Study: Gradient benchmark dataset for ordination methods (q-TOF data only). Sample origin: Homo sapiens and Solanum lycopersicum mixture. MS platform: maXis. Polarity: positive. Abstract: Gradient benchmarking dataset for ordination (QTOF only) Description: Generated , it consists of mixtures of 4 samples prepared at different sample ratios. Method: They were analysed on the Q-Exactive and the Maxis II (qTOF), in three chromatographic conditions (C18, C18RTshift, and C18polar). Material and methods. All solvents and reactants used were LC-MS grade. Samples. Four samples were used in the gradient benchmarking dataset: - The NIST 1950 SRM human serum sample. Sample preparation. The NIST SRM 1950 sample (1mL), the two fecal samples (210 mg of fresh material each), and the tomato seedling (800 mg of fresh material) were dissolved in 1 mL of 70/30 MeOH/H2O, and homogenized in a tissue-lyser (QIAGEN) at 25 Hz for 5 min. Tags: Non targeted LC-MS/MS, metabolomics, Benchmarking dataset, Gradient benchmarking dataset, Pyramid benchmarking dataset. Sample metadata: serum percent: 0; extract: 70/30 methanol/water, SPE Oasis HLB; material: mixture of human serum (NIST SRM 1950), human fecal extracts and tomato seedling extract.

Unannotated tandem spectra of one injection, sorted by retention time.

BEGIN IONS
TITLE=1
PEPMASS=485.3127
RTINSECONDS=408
91.0528 90
98.9843 100
105.0698 44
121.0625 93
147.0808 38
147.1151 49
159.0913 38
247.2099 82
265.2086 52
419.2200 44
END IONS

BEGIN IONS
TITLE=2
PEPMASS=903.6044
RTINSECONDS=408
141.0546 19
173.0797 21
217.1200 20
453.3272 24
457.3235 30
458.3236 27
470.3306 32
471.3485 100
472.3373 35
622.0215 23
END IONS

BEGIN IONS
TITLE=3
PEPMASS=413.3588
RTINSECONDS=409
123.0798 7
135.0793 3
151.0750 100
152.0790 8
177.0910 11
191.1049 46
192.1109 4
203.1073 3
205.1214 12
END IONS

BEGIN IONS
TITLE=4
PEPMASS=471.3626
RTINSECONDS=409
109.1018 27
121.0979 18
137.0965 15
165.0918 43
205.1235 15
219.1741 14
227.1774 14
321.2751 100
322.2813 27
455.2714 17
END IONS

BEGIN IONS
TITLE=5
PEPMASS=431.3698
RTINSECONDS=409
151.0750 100
152.0784 11
161.1321 71
177.0905 9
191.1062 34
205.1231 10
253.1952 31
271.2063 41
289.2169 86
290.2207 12
END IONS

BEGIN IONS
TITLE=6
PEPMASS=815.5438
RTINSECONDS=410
155.0694 29
299.1447 26
313.2791 32
471.3430 100
472.3341 37
491.3008 31
514.2811 30
525.2904 28
552.5333 55
813.5892 30
END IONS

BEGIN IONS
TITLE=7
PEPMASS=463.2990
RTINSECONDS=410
149.0952 100
150.0965 12
151.0746 30
165.0935 32
171.0654 13
189.1293 22
191.1033 24
391.1971 11
401.2738 14
463.2974 53
END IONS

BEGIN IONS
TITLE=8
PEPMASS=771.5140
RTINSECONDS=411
137.0553 30
167.0675 46
397.2731 92
398.2769 34
415.2809 100
416.2908 31
471.3394 39
472.3495 26
520.3734 35
623.4061 36
END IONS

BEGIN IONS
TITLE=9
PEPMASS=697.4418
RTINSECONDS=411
181.1017 25
189.1695 26
341.2283 27
353.2041 26
377.2687 23
524.5066 28
611.3226 23
639.4036 100
640.4073 27
695.4343 23
END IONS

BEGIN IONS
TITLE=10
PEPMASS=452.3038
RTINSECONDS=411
121.0625 9
135.0802 9
151.0751 100
152.0768 15
165.0914 11
175.1461 10
177.0912 12
191.1069 32
192.1106 15
221.1553 7
END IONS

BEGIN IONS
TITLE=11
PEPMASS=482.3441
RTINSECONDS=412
98.9834 8
155.0099 15
173.1314 6
187.1478 7
310.3103 14
311.3126 4
341.3047 100
342.3067 14
343.3102 3
END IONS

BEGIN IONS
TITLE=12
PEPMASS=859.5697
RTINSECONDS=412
248.2160 99
453.3060 100
483.3839 92
515.3354 96
857.5679 90
END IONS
